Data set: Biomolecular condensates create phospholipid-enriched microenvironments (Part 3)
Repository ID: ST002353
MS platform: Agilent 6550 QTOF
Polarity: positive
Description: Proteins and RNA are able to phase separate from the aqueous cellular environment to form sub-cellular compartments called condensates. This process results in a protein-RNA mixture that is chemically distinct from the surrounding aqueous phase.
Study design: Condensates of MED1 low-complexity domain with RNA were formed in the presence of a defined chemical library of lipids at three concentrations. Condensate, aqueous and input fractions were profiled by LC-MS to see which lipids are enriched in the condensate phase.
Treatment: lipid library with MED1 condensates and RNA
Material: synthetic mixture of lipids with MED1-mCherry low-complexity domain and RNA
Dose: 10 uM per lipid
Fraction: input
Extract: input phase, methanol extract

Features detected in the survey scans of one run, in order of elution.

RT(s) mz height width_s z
584 138.091 2.9e4 39 -
584 461.359 2.9e4 42 -
584 227.200 1.2e4 7 -
584 385.305 1.2e4 5 -
584 357.275 1.2e4 6 -
584 198.151 1.2e4 5 -
584 241.215 1.1e4 7 -
585 473.265 3.8e4 43 -
585 302.197 2.6e4 43 -
585 284.295 2.2e4 14 -
585 327.267 1.3e4 5 -
586 199.168 1.1e4 5 -
586 332.331 3.8e4 11 -
588 314.304 2.1e4 10 -
590 370.091 1.9e4 13 -
590 159.076 3.6e4 13 -
590 246.108 2.7e4 10 -
590 186.088 1.6e4 11 -
591 247.093 2.4e4 13 -
592 275.136 2.5e4 9 -
593 143.081 1.2e4 10 -
593 430.389 9.5e3 4 -
594 191.103 2.1e4 29 -
595 304.300 3.3e4 11 -
595 637.134 2.8e4 10 -
595 256.263 1.1e4 9 -
595 165.114 8.9e3 4 -
596 286.273 1.4e4 7 -
596 651.142 1.3e4 5 -
596 254.175 1.3e4 12 -
596 281.295 1.2e4 7 -
596 255.232 9.5e3 18 -
597 341.281 1.1e4 19 -
597 121.051 1.1e4 19 -
598 244.264 1.5e4 7 -
598 653.124 1.4e4 5 -
598 360.036 1.3e4 6 -
598 383.327 1.2e4 19 -
598 474.268 1.1e4 21 -
598 250.111 9.8e3 19 -
598 233.190 9.0e3 8 -
598 371.317 7.8e3 15 -
599 224.128 1.6e4 34 -
599 368.425 1.5e4 9 -
599 291.012 1.4e4 10 -
599 402.358 1.3e4 8 -
599 715.490 1.1e4 18 -
599 291.266 1.0e4 19 -
599 315.229 1.0e4 15 -
599 249.193 8.9e3 7 -
599 239.163 8.2e3 5 -
600 228.232 2.1e4 13 -
600 400.377 2.0e4 11 -
600 219.138 1.8e4 37 -
600 124.076 1.7e4 13 -
600 317.057 1.5e4 20 -
600 169.096 1.3e4 8 -
600 306.095 1.2e4 8 -
600 241.216 1.2e4 20 -
600 60.062 1.2e4 19 -
600 327.265 1.2e4 19 -
600 199.169 1.2e4 21 -
600 413.337 9.4e3 19 -
600 331.100 9.3e3 12 -
600 462.362 8.5e3 16 -
600 445.290 8.1e3 11 -
601 226.152 2.9e4 43 -
601 283.203 2.8e4 39 -
601 197.153 1.7e4 34 -
601 411.286 1.6e4 35 -
601 343.224 1.6e4 35 -
601 371.289 1.3e4 31 -
601 399.322 1.1e4 20 -
601 185.153 8.4e3 18 -
602 222.116 1.9e4 38 -
602 353.235 1.8e4 37 -
602 302.305 1.3e4 9 -
602 252.240 1.3e4 33 -
602 313.248 1.2e4 18 -
602 258.243 1.1e4 11 -
602 269.248 1.0e4 18 -
602 301.213 8.8e3 13 -
603 214.180 3.1e4 12 -
603 379.183 2.8e4 36 -
603 371.254 2.0e4 38 -
603 209.192 1.7e4 35 -
603 149.023 1.6e4 35 -
603 235.170 1.4e4 35 -
603 343.259 1.3e4 20 -
603 385.307 1.1e4 19 -
603 202.216 1.1e4 9 -
603 249.221 1.1e4 19 -
603 224.209 1.0e4 18 -
603 342.015 1.0e4 13 -
603 285.216 9.9e3 17 -
603 161.096 9.2e3 18 -
603 399.249 8.9e3 16 -
603 234.186 8.2e3 13 -
604 237.221 3.1e4 54 -
604 312.190 2.7e4 42 -
